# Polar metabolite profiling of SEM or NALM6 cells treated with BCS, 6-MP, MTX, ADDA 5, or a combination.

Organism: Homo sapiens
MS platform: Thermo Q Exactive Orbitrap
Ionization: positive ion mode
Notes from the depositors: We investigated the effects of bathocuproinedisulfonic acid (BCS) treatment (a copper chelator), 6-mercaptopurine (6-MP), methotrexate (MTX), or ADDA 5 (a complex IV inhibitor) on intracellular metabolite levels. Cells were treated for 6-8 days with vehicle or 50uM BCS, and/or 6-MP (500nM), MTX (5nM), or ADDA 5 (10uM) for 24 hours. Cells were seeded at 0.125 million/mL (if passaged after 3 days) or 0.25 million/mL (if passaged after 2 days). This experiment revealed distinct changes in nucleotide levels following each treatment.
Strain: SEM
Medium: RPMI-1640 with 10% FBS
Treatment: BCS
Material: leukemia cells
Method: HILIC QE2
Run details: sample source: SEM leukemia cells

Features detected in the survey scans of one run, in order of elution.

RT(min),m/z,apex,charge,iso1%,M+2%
9.96,328.124,1.7e5,-,-,-
9.96,139.123,1.6e5,-,-,-
9.98,140.011,1.5e6,-,-,-
9.98,261.071,1.2e6,-,-,-
9.98,315.080,6.5e5,-,-,-
9.98,413.064,6.2e5,-,-,-
9.98,166.063,5.3e5,-,-,-
9.98,345.034,4.6e5,-,-,-
9.98,981.142,4.4e5,1,58,-
9.98,198.076,4.2e5,-,-,-
9.98,528.055,4.0e5,-,-,-
9.98,272.999,3.7e5,-,-,-
9.98,454.119,3.2e5,-,-,-
9.98,336.140,2.5e5,-,-,-
9.98,398.082,2.5e5,-,-,-
9.98,356.087,2.4e5,-,-,-
9.98,379.059,2.1e5,-,-,-
9.98,309.079,2.0e5,-,-,-
9.98,428.093,1.5e5,-,-,-
9.98,150.055,1.5e5,-,-,-
10.01,649.094,8.4e5,1,28,-
10.01,180.066,6.8e5,1,15,-
10.01,431.075,4.2e5,-,-,-
10.01,154.050,3.8e5,-,-,-
10.01,277.055,2.8e5,-,-,-
10.01,88.022,2.2e5,-,-,-
10.01,136.039,2.0e5,-,-,-
10.01,150.128,1.9e5,-,-,-
10.01,355.011,1.8e5,-,-,-
10.01,188.103,1.8e5,-,-,-
10.01,433.091,1.8e5,-,-,-
10.01,155.010,1.7e5,-,-,-
10.03,216.087,1.3e6,-,-,-
10.03,214.071,1.1e6,-,-,-
10.03,185.092,9.9e5,-,-,-
10.03,195.003,9.7e5,-,-,-
10.03,148.080,7.4e5,-,-,-
10.03,397.070,6.5e5,-,-,-
10.03,158.154,6.0e5,-,-,-
10.03,448.047,5.4e5,-,-,-
10.03,247.092,4.6e5,-,-,-
10.03,215.103,4.4e5,-,-,-
10.03,602.156,4.3e5,-,-,-
10.03,213.087,3.7e5,-,-,-
10.03,203.102,3.4e5,-,-,-
10.03,330.065,3.2e5,-,-,-
10.03,234.097,3.1e5,-,-,-
10.03,279.082,2.6e5,-,-,-
10.03,163.112,1.7e5,-,-,-
10.03,256.093,1.6e5,-,-,-
10.03,229.082,1.5e5,-,-,-
10.03,295.102,1.5e5,-,-,-
10.03,494.127,1.4e5,-,-,-
10.05,114.091,9.1e5,1,11,-
10.05,489.114,5.7e5,-,-,-
10.05,499.063,5.5e5,1,26,-
10.05,420.332,4.4e5,-,-,-
10.05,292.114,3.2e5,-,-,-
10.05,244.191,2.9e5,-,-,-
10.05,441.060,2.2e5,-,-,-
10.05,143.034,2.1e5,-,-,-
10.08,289.103,3.1e5,-,-,-
10.08,74.023,2.6e5,-,-,-
10.08,195.123,1.6e5,-,-,-
10.08,290.240,1.5e5,-,-,-
10.08,663.453,1.5e5,-,-,-
10.08,113.107,1.3e5,-,-,-
10.10,166.063,1.5e6,-,-,-
10.10,175.071,2.5e5,-,-,-
10.10,187.024,2.3e5,-,-,-
10.10,378.068,2.2e5,-,-,-
10.10,904.108,1.7e5,-,-,-
10.13,321.054,4.7e5,-,-,-
10.13,391.134,4.6e5,-,-,-
10.13,280.102,4.5e5,-,-,-
10.13,277.150,3.7e5,-,-,-
10.13,190.071,2.7e5,-,-,-
10.13,262.092,2.4e5,-,-,-
10.13,760.583,1.9e5,-,-,-
10.13,200.184,1.9e5,-,-,-
10.13,611.101,1.4e5,-,-,-
10.15,245.113,1.4e6,1,15,-
10.15,302.087,1.2e6,1,13,-
10.15,205.082,1.2e6,-,-,-
10.15,259.092,4.5e5,-,-,-
10.15,162.055,4.2e5,-,-,-
10.18,166.080,7.0e5,-,-,-
10.18,72.044,6.5e5,-,-,-
10.18,450.019,4.7e5,-,-,-
10.18,773.151,3.6e5,-,-,-
10.18,212.056,2.9e5,-,-,-
10.18,315.058,2.7e5,-,-,-
10.18,238.092,2.3e5,-,-,-
10.18,153.066,1.9e5,-,-,-
10.18,273.119,1.8e5,-,-,-
10.20,85.028,2.7e5,-,-,-
10.20,341.098,2.4e5,-,-,-
10.20,625.115,2.3e5,-,-,-
10.20,132.121,2.1e5,-,-,-
10.20,306.264,2.0e5,-,-,-
10.20,178.123,2.0e5,-,-,-
10.20,359.108,1.3e5,-,-,-
10.22,167.068,1.2e6,-,-,-
10.22,177.087,9.2e5,-,-,-
10.22,74.024,4.1e5,-,-,-
10.22,268.102,3.5e5,-,-,-
10.22,292.102,2.9e5,-,-,-
10.22,965.099,2.6e5,-,-,-
10.22,228.050,2.4e5,-,-,-
10.22,258.080,2.0e5,-,-,-
10.22,149.058,1.8e5,-,-,-
10.22,146.980,1.5e5,-,-,-
10.22,157.080,1.5e5,-,-,-
10.25,138.055,1.2e6,1,11,-
10.25,415.080,1.0e6,-,-,-
10.25,72.044,6.6e5,-,-,-
10.25,265.103,6.5e5,-,-,-
10.25,429.059,5.6e5,-,-,-
10.25,615.153,4.1e5,-,-,-
10.25,405.009,3.5e5,-,-,-
10.25,260.053,3.4e5,-,-,-
10.25,393.102,2.5e5,-,-,-
10.25,183.077,1.9e5,-,-,-
10.25,437.140,1.8e5,-,-,-
10.27,630.070,7.9e5,-,-,-
10.27,276.119,7.2e5,-,-,-
10.27,305.098,6.2e5,-,-,-
10.27,385.070,3.5e5,-,-,-
10.27,449.105,3.0e5,-,-,-
10.27,287.087,2.7e5,-,-,-
10.27,335.108,2.6e5,-,-,-
10.27,148.066,2.2e5,-,-,-
10.27,426.991,2.0e5,-,-,-
10.27,487.140,1.8e5,-,-,-
10.27,172.141,1.6e5,-,-,-
10.27,422.036,1.5e5,-,-,-
10.27,274.092,1.5e5,-,-,-
10.27,642.032,1.4e5,-,-,-
10.27,338.062,1.4e5,-,-,-
10.27,362.108,1.4e5,-,-,-
10.30,266.087,1.1e6,-,-,-
10.30,98.984,9.3e5,-,-,-
10.30,136.062,8.1e5,-,-,-
10.30,248.076,5.0e5,-,-,-
10.30,254.087,4.6e5,-,-,-
10.30,218.066,4.2e5,-,-,-
10.30,235.056,2.8e5,-,-,-
10.30,103.039,2.2e5,-,-,-
10.30,447.071,2.2e5,-,-,-
10.30,384.094,2.1e5,-,-,-
10.30,452.103,1.9e5,-,-,-
10.30,419.093,1.9e5,-,-,-
10.30,299.087,1.7e5,-,-,-
10.30,380.167,1.6e5,-,-,-
10.30,113.107,1.5e5,-,-,-
10.30,335.058,1.4e5,-,-,-
10.30,97.028,1.4e5,-,-,-
10.30,350.108,1.3e5,-,-,-
10.32,224.077,1.1e6,-,-,-
10.32,122.096,9.4e5,-,-,-
10.32,451.119,7.1e5,-,-,-
10.32,356.129,6.0e5,-,-,-
10.32,348.070,5.3e5,-,-,-
10.32,175.024,4.1e5,-,-,-
10.32,360.113,3.6e5,-,-,-
10.32,324.059,3.3e5,-,-,-
10.32,358.098,3.2e5,-,-,-
10.32,431.093,3.2e5,-,-,-
10.32,577.090,2.8e5,-,-,-
10.32,323.108,2.8e5,-,-,-
10.32,463.119,2.6e5,-,-,-
10.32,127.050,2.3e5,-,-,-
10.32,144.029,2.3e5,-,-,-
10.32,202.071,2.2e5,-,-,-
10.32,652.052,2.2e5,-,-,-
10.32,272.076,2.1e5,-,-,-
10.32,256.030,1.9e5,-,-,-
10.32,307.065,1.9e5,-,-,-
10.32,170.045,1.9e5,-,-,-
10.32,226.035,1.7e5,-,-,-
10.32,147.092,1.5e5,-,-,-
10.35,276.071,1.1e6,-,-,-
10.35,303.082,8.4e5,-,-,-
10.35,228.071,8.0e5,-,-,-
10.35,344.058,6.3e5,-,-,-
10.35,338.119,6.2e5,-,-,-
10.35,301.066,5.8e5,-,-,-
10.35,419.315,5.7e5,-,-,-
10.35,157.013,5.5e5,-,-,-
10.35,132.029,5.3e5,-,-,-
10.35,215.066,4.4e5,-,-,-
10.35,129.018,4.2e5,-,-,-
10.35,757.088,3.8e5,-,-,-
10.35,259.056,3.7e5,-,-,-
10.35,286.055,3.6e5,-,-,-
10.35,416.082,3.2e5,-,-,-
10.35,197.045,2.7e5,-,-,-
10.35,347.108,2.7e5,-,-,-
10.35,425.054,2.7e5,-,-,-
10.35,433.039,2.6e5,-,-,-
10.35,217.082,2.6e5,-,-,-
10.35,451.050,2.6e5,-,-,-
10.35,255.064,2.5e5,-,-,-
10.35,410.073,2.5e5,-,-,-
10.35,148.054,2.4e5,-,-,-
10.35,338.341,2.3e5,-,-,-
10.35,426.124,2.1e5,-,-,-
10.35,100.039,2.0e5,-,-,-
10.35,194.085,1.9e5,-,-,-
10.35,245.065,1.9e5,-,-,-
10.35,469.130,1.6e5,-,-,-
10.35,663.453,1.6e5,-,-,-
10.35,325.076,1.4e5,-,-,-
10.35,228.232,1.4e5,-,-,-
10.37,128.034,1.1e6,-,-,-
10.37,239.066,1.0e6,-,-,-
10.37,131.034,6.4e5,-,-,-
10.37,215.016,5.5e5,-,-,-
10.37,173.056,5.5e5,-,-,-
10.37,155.045,4.1e5,-,-,-
10.37,446.093,2.6e5,-,-,-
10.37,214.035,2.4e5,-,-,-
10.37,110.024,2.3e5,-,-,-
10.37,193.034,2.2e5,-,-,-
10.37,211.045,2.1e5,-,-,-
10.37,143.045,2.1e5,-,-,-
10.37,197.056,1.9e5,-,-,-
10.37,194.066,1.9e5,-,-,-
10.37,644.102,1.7e5,-,-,-
10.37,360.092,1.6e5,-,-,-
10.37,312.092,1.6e5,-,-,-
10.37,118.050,1.6e5,-,-,-
10.37,410.129,1.6e5,-,-,-
10.37,222.097,1.6e5,-,-,-
10.37,261.060,1.5e5,-,-,-
10.37,305.069,1.4e5,-,-,-
10.40,257.077,1.4e6,-,-,-
10.40,368.082,1.1e6,1,13,-
10.40,402.087,9.4e5,-,-,-
10.40,203.066,6.5e5,-,-,-
10.40,407.043,6.1e5,-,-,-
10.40,258.061,6.1e5,-,-,-
10.40,428.083,4.9e5,-,-,-
10.40,235.092,4.9e5,-,-,-
10.40,384.077,4.3e5,-,-,-
10.40,274.055,4.0e5,-,-,-
10.40,305.050,3.8e5,-,-,-
10.40,242.066,3.4e5,-,-,-
10.40,195.077,3.2e5,-,-,-
10.40,126.019,3.0e5,-,-,-
10.40,376.098,2.6e5,-,-,-
10.40,314.050,2.6e5,-,-,-
10.40,177.066,2.6e5,-,-,-
10.40,251.088,2.6e5,-,-,-
10.40,141.041,2.5e5,-,-,-
10.40,215.055,2.4e5,-,-,-
10.40,289.055,2.3e5,-,-,-
10.40,216.050,2.2e5,-,-,-
10.40,224.055,2.1e5,-,-,-
10.40,295.085,2.0e5,-,-,-
10.40,129.066,1.7e5,-,-,-
10.40,241.082,1.6e5,-,-,-
10.40,254.066,1.5e5,-,-,-
10.40,229.082,1.5e5,-,-,-
10.40,114.055,1.3e5,-,-,-
10.42,213.048,1.4e6,-,-,-
10.42,137.046,9.7e5,-,-,-
10.42,324.092,9.6e5,1,13,-
10.42,156.029,9.4e5,-,-,-
10.42,351.103,9.2e5,-,-,-
10.42,365.069,8.0e5,-,-,-
10.42,146.045,7.2e5,-,-,-
10.42,112.039,7.0e5,-,-,-
10.42,351.043,6.2e5,-,-,-
10.42,234.061,4.9e5,-,-,-
10.42,365.118,4.4e5,-,-,-
10.42,186.062,4.3e5,-,-,-
10.42,491.090,3.7e5,-,-,-
10.42,185.056,3.1e5,-,-,-
10.42,188.055,2.9e5,-,-,-
10.42,290.050,2.9e5,-,-,-
10.42,309.093,2.8e5,-,-,-
10.42,433.108,2.7e5,-,-,-
10.42,449.090,2.7e5,-,-,-
10.42,187.071,2.7e5,-,-,-
10.42,176.056,2.3e5,-,-,-
10.42,149.071,2.0e5,-,-,-
10.42,366.084,1.8e5,-,-,-
10.42,377.118,1.7e5,-,-,-
10.42,284.097,1.7e5,-,-,-
10.42,423.124,1.6e5,-,-,-
10.42,167.045,1.6e5,-,-,-
10.42,124.087,1.5e5,-,-,-
10.42,317.097,1.5e5,-,-,-
10.42,466.119,1.3e5,-,-,-
10.44,208.045,1.5e6,-,-,-
10.44,164.055,1.1e6,-,-,-
10.44,363.054,6.2e5,-,-,-
10.44,285.071,6.2e5,-,-,-
10.44,290.087,5.9e5,-,-,-
10.44,248.124,5.2e5,-,-,-
10.44,160.061,4.8e5,-,-,-
10.44,335.097,3.0e5,-,-,-
10.44,142.050,2.8e5,-,-,-
10.44,113.023,2.8e5,-,-,-
10.44,378.103,2.4e5,-,-,-
10.44,406.097,2.4e5,-,-,-
10.44,200.056,2.3e5,-,-,-
10.44,421.108,2.1e5,-,-,-
10.44,345.043,2.1e5,-,-,-
10.44,406.038,2.1e5,-,-,-
10.44,364.087,2.0e5,-,-,-
10.44,371.036,1.9e5,-,-,-
10.44,396.113,1.8e5,-,-,-
10.44,240.050,1.8e5,-,-,-
10.44,74.060,1.8e5,-,-,-
10.44,452.122,1.6e5,-,-,-
10.44,193.082,1.5e5,-,-,-
10.44,310.124,1.4e5,-,-,-
10.44,181.061,1.4e5,-,-,-
10.44,496.093,1.3e5,-,-,-
10.47,206.066,9.8e5,-,-,-
10.47,260.076,7.1e5,-,-,-
10.47,349.054,6.7e5,-,-,-
10.47,354.102,6.1e5,-,-,-
10.47,307.077,4.9e5,-,-,-
10.47,234.108,4.4e5,-,-,-
10.47,415.119,3.7e5,-,-,-
10.47,178.071,3.3e5,-,-,-
10.47,405.113,2.9e5,-,-,-
10.47,394.108,2.8e5,-,-,-
10.47,192.087,2.7e5,-,-,-
10.47,236.124,2.7e5,-,-,-
10.47,409.109,2.5e5,-,-,-
10.47,277.066,2.4e5,-,-,-
10.47,379.097,2.3e5,-,-,-
10.47,323.060,2.1e5,-,-,-
10.47,197.092,1.7e5,-,-,-
10.47,277.074,1.7e5,-,-,-
10.47,397.108,1.6e5,-,-,-
10.47,275.076,1.6e5,-,-,-
10.47,435.124,1.6e5,-,-,-
10.47,349.135,1.4e5,-,-,-
10.47,223.092,1.4e5,-,-,-
10.47,320.097,1.4e5,-,-,-
10.47,387.103,1.3e5,-,-,-
10.49,296.097,1.3e6,1,11,-
10.49,226.056,9.8e5,-,-,-
10.49,277.103,7.4e5,-,-,-
10.49,186.040,5.1e5,-,-,-
10.49,295.113,3.9e5,-,-,-
10.49,140.034,3.6e5,-,-,-
10.49,141.018,3.5e5,-,-,-
10.49,247.056,3.2e5,-,-,-
10.49,182.045,3.0e5,-,-,-
10.49,174.128,2.8e5,-,-,-
10.49,381.113,1.8e5,-,-,-
10.52,168.029,1.3e6,-,-,-
10.52,158.045,7.5e5,-,-,-
10.52,273.071,5.8e5,-,-,-
10.52,367.098,5.8e5,-,-,-
10.52,350.119,3.5e5,-,-,-
10.52,607.101,3.0e5,-,-,-
10.52,169.013,2.7e5,-,-,-
10.52,355.097,1.5e5,-,-,-
10.54,226.180,8.2e5,-,-,-
10.54,571.124,2.7e5,-,-,-
10.54,171.040,2.0e5,-,-,-
10.54,300.071,1.7e5,-,-,-
10.54,210.040,1.6e5,-,-,-
10.54,444.078,1.4e5,-,-,-
10.54,147.092,1.3e5,-,-,-
10.57,221.077,8.5e5,-,-,-
10.57,288.071,5.7e5,-,-,-
10.57,375.089,3.2e5,-,-,-
10.57,262.103,2.8e5,-,-,-
10.57,187.021,2.6e5,-,-,-
10.57,439.020,2.0e5,-,-,-
10.57,218.077,2.0e5,-,-,-
10.57,414.077,1.5e5,-,-,-
10.59,314.074,4.5e5,-,-,-
10.59,359.070,3.6e5,-,-,-
10.59,246.061,3.5e5,-,-,-
10.59,353.107,2.8e5,-,-,-
10.59,166.065,2.0e5,-,-,-
10.59,392.081,1.6e5,-,-,-
10.62,337.087,1.3e6,1,13,-
10.64,371.129,9.8e5,1,13,-
10.64,201.051,2.9e5,-,-,-
10.64,183.040,1.5e5,-,-,-
10.64,301.053,1.4e5,-,-,-
10.66,245.113,3.8e5,-,-,-
10.66,345.056,1.3e5,-,-,-
10.69,164.103,4.1e5,-,-,-
10.69,283.019,3.7e5,-,-,-
10.69,209.003,3.6e5,-,-,-
10.69,390.102,3.2e5,-,-,-
10.69,243.026,2.4e5,-,-,-
10.69,290.146,1.3e5,-,-,-
10.69,172.141,1.3e5,-,-,-
